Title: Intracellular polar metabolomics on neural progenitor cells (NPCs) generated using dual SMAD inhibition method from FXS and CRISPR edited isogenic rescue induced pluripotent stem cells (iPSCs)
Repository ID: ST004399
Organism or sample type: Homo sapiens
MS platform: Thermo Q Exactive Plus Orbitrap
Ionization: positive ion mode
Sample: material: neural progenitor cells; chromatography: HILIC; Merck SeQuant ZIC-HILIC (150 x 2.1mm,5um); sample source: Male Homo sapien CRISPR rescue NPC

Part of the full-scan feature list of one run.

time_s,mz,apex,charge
164,341.180,9.0e4,-
164,122.077,7.3e4,-
164,159.076,6.6e4,-
165,386.238,2.7e5,-
165,393.209,1.7e5,-
167,542.265,9.6e4,-
168,713.334,7.4e4,-
168,127.058,6.5e4,-
170,151.096,6.7e5,-
170,158.154,2.1e5,-
170,168.123,8.6e4,-
170,161.096,8.5e4,-
171,342.212,3.2e5,-
171,207.017,1.1e5,-
171,118.091,7.0e4,-
173,402.233,3.0e5,-
173,384.222,8.7e4,-
173,495.220,7.8e4,-
174,453.209,5.6e5,1
174,497.235,4.3e5,1
174,541.261,3.0e5,-
174,368.352,1.5e5,-
174,150.128,1.4e5,-
174,342.336,1.1e5,-
174,622.364,7.4e4,-
174,119.060,6.8e4,-
174,259.115,6.0e4,-
174,669.308,5.6e4,-
176,409.183,6.0e5,1
176,327.201,4.3e5,-
176,585.288,2.3e5,1
176,349.183,2.1e5,-
176,433.283,2.1e5,-
176,379.136,2.0e5,-
176,171.185,1.3e5,-
176,407.167,1.2e5,-
176,437.235,1.1e5,-
176,511.215,8.5e4,-
176,207.142,8.4e4,-
176,184.108,6.3e4,-
176,780.457,4.9e4,-
177,371.227,1.5e5,-
177,213.159,7.3e4,-
177,114.128,7.0e4,-
177,481.261,6.0e4,-
177,131.081,6.0e4,-
178,192.069,2.1e5,-
178,304.299,1.4e5,-
178,221.017,1.0e5,-
178,296.044,7.4e4,-
178,228.121,5.7e4,-
178,235.080,5.6e4,-
180,118.090,9.4e4,-
180,428.248,8.6e4,-
180,122.086,8.3e4,-
180,198.124,6.9e4,-
180,306.160,6.8e4,-
180,150.102,5.5e4,-
180,115.123,5.5e4,-
181,358.206,3.1e5,-
181,79.042,1.5e5,-
183,119.085,7.0e4,-
184,237.036,2.5e5,-
184,215.102,8.0e4,-
184,116.144,6.9e4,-
186,186.221,6.8e4,-
186,112.076,6.2e4,-
187,91.055,5.2e5,-
187,314.180,2.7e5,-
187,89.071,7.0e4,-
189,355.063,2.5e5,-
189,140.070,1.2e5,-
189,202.053,1.0e5,-
189,613.282,5.8e4,-
190,136.076,6.3e4,-
190,149.082,5.2e4,-
191,124.052,8.6e4,-
191,405.199,7.4e4,-
191,400.243,6.8e4,-
191,164.082,6.5e4,-
191,783.569,6.4e4,-
193,363.141,1.6e5,-
193,451.193,1.3e5,-
193,356.191,9.7e4,-
193,286.310,7.6e4,-
193,206.084,7.0e4,-
193,342.175,6.8e4,-
193,126.091,6.6e4,-
194,349.125,2.3e5,-
194,393.151,2.3e5,-
194,366.160,1.4e5,-
194,311.169,1.1e5,-
194,269.100,8.8e4,-
194,178.098,7.8e4,-
194,444.243,7.1e4,-
194,550.628,5.7e4,-
194,190.097,5.5e4,-
196,423.162,1.4e5,-
196,322.134,9.6e4,-
196,97.040,7.9e4,-
196,386.201,6.7e4,-
196,142.105,6.4e4,-
197,167.093,5.8e5,-
197,328.196,4.7e5,-
197,319.115,1.6e5,-
197,326.180,1.1e5,-
197,283.122,7.8e4,-
197,127.050,7.7e4,-
197,138.091,7.1e4,-
197,116.143,6.2e4,-
197,120.091,6.2e4,-
199,365.157,7.3e5,-
199,123.085,4.3e5,-
199,305.099,2.2e5,-
199,256.175,2.1e5,-
199,172.097,1.9e5,-
199,333.151,1.6e5,-
199,254.159,1.5e5,-
199,223.117,1.3e5,-
199,301.205,1.3e5,-
199,303.141,1.2e5,-
199,160.076,1.2e5,-
199,140.070,1.1e5,-
199,370.206,1.1e5,-
199,400.217,9.0e4,-
199,377.178,7.8e4,-
199,215.139,7.1e4,-
199,282.154,6.3e4,-
199,106.053,6.0e4,-
199,430.228,5.8e4,-
200,253.128,3.3e5,-
200,284.170,3.2e5,-
200,178.114,2.8e5,-
200,119.049,2.2e5,-
200,170.117,1.7e5,-
200,255.243,6.5e4,-
200,188.128,6.3e4,-
200,118.083,5.9e4,-
201,148.043,6.5e5,-
201,144.065,4.5e5,-
201,170.092,2.9e5,-
201,173.128,7.2e4,-
201,161.092,7.1e4,-
201,119.085,6.9e4,-
203,148.097,4.5e5,-
203,176.037,3.2e5,-
203,297.154,1.9e5,-
203,179.119,1.8e5,-
203,467.188,1.4e5,-
203,363.162,7.5e4,-
203,329.199,6.5e4,-
203,164.118,5.9e4,-
204,326.207,1.8e5,-
204,516.300,6.4e4,-
204,179.081,6.1e4,-
204,248.170,5.5e4,-
206,130.086,3.8e5,-
206,142.123,8.1e4,-
206,177.095,7.7e4,-
206,170.096,7.4e4,-
206,148.087,7.3e4,-
206,126.077,7.0e4,-
206,339.373,6.9e4,-
206,143.039,6.7e4,-
207,335.110,2.2e5,-
207,319.136,1.5e5,-
207,178.112,1.3e5,-
207,162.076,7.5e4,-
207,542.265,6.9e4,-
207,193.108,6.9e4,-
207,248.077,5.5e4,-
209,178.131,2.6e5,-
209,180.129,2.3e5,-
209,196.133,1.5e5,-
209,118.091,9.4e4,-
209,119.085,7.8e4,-
209,154.086,7.7e4,-
209,134.071,6.8e4,-
209,206.067,6.2e4,-
209,121.076,6.1e4,-
210,221.096,1.3e5,-
210,184.097,8.6e4,-
210,740.462,5.2e4,-
211,236.035,1.2e5,-
211,219.122,1.1e5,-
211,235.117,9.1e4,-
211,259.115,8.6e4,-
211,119.118,7.7e4,-
211,182.092,6.7e4,-
211,578.338,5.9e4,-
211,207.123,5.9e4,-
211,386.201,5.7e4,-
211,191.092,5.5e4,-
213,270.154,1.4e5,-
213,205.064,1.0e5,-
213,182.048,7.7e4,-
213,213.159,7.4e4,-
213,296.170,7.0e4,-
213,132.081,5.5e4,-
214,153.066,2.5e5,-
